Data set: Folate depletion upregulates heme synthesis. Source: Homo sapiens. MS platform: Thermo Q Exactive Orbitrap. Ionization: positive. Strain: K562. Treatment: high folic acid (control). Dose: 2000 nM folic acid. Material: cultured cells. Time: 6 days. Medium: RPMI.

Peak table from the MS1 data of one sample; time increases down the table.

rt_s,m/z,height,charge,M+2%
13,144.982,3.9e5,-,-
15,146.981,2.0e5,-,-
27,124.087,4.2e5,-,-
28,118.087,1.5e6,-,-
28,128.954,6.1e5,-,-
30,75.100,4.2e5,-,-
30,119.086,1.1e5,-,-
34,128.954,6.3e5,-,-
40,119.086,1.0e5,-,-
42,118.087,1.5e6,-,-
42,144.982,3.5e5,-,-
45,128.954,6.1e5,-,-
57,118.086,1.6e6,-,-
57,128.954,5.8e5,-,-
62,124.087,4.5e5,-,-
75,128.954,6.1e5,-,-
84,238.200,1.2e5,-,-
84,119.086,1.2e5,-,-
86,128.954,5.7e5,-,-
95,627.534,1.4e6,1,-
95,603.535,1.3e6,-,-
95,930.425,1.2e6,-,-
95,904.592,1.1e6,-,-
95,625.519,8.8e5,-,-
95,84.619,8.6e5,-,-
95,237.196,7.7e5,-,-
97,885.368,1.5e6,1,-
97,902.395,1.3e6,1,-
97,764.522,1.2e6,1,-
97,385.274,1.2e6,-,-
97,740.522,1.1e6,-,-
97,794.567,1.1e6,1,-
97,654.331,1.0e6,-,-
97,860.616,1.0e6,1,-
97,880.588,1.0e6,1,-
97,790.537,9.6e5,-,-
97,682.362,9.6e5,-,-
97,798.599,8.1e5,1,-
97,778.575,7.0e5,1,-
97,882.599,6.4e5,1,-
97,629.550,5.2e5,-,-
97,369.352,4.4e5,-,-
97,441.788,3.9e5,-,-
97,86.950,3.7e5,-,-
97,674.511,3.2e5,-,-
99,766.536,1.7e6,1,-
99,830.568,1.7e6,1,-
99,81.393,1.6e6,-,-
99,800.615,1.6e6,1,-
99,754.537,1.5e6,-,-
99,752.557,1.5e6,1,25
99,716.523,1.5e6,1,-
99,81.506,1.4e6,-,-
99,862.631,1.3e6,1,-
99,429.373,1.2e6,1,-
99,778.537,1.2e6,1,-
99,84.732,1.2e6,-,-
99,87.510,1.2e6,-,-
99,858.598,1.1e6,1,-
99,84.284,1.1e6,-,-
99,82.956,1.0e6,-,-
99,764.559,1.0e6,1,-
99,464.373,1.0e6,1,-
99,722.511,1.0e6,-,-
99,840.646,1.0e6,1,-
99,89.842,9.1e5,-,-
99,702.540,8.8e5,-,-
99,730.573,7.8e5,-,-
99,828.552,7.4e5,-,-
99,86.952,7.3e5,-,-
99,800.653,7.2e5,-,-
99,842.661,7.1e5,1,-
99,742.538,6.9e5,-,-
99,690.507,6.8e5,-,-
99,816.589,6.8e5,-,-
99,81.504,6.6e5,-,-
99,796.582,6.4e5,-,-
99,89.618,6.3e5,-,-
99,167.034,6.3e5,-,-
99,728.558,6.1e5,-,-
99,82.732,6.0e5,-,-
99,692.522,5.8e5,1,-
99,87.735,5.6e5,-,-
99,257.185,5.4e5,-,-
99,878.569,5.2e5,-,-
99,82.954,4.9e5,-,-
99,83.067,4.6e5,-,-
99,113.133,4.6e5,-,-
99,700.528,4.5e5,-,-
99,89.841,4.4e5,-,-
99,785.651,4.4e5,-,-
99,89.954,4.3e5,-,-
99,121.029,4.3e5,-,-
99,92.508,4.3e5,-,-
99,79.841,4.2e5,-,-
99,738.506,4.1e5,-,-
99,190.145,4.0e5,-,-
99,92.733,3.8e5,-,-
99,728.523,3.8e5,-,-
99,701.531,3.6e5,-,-
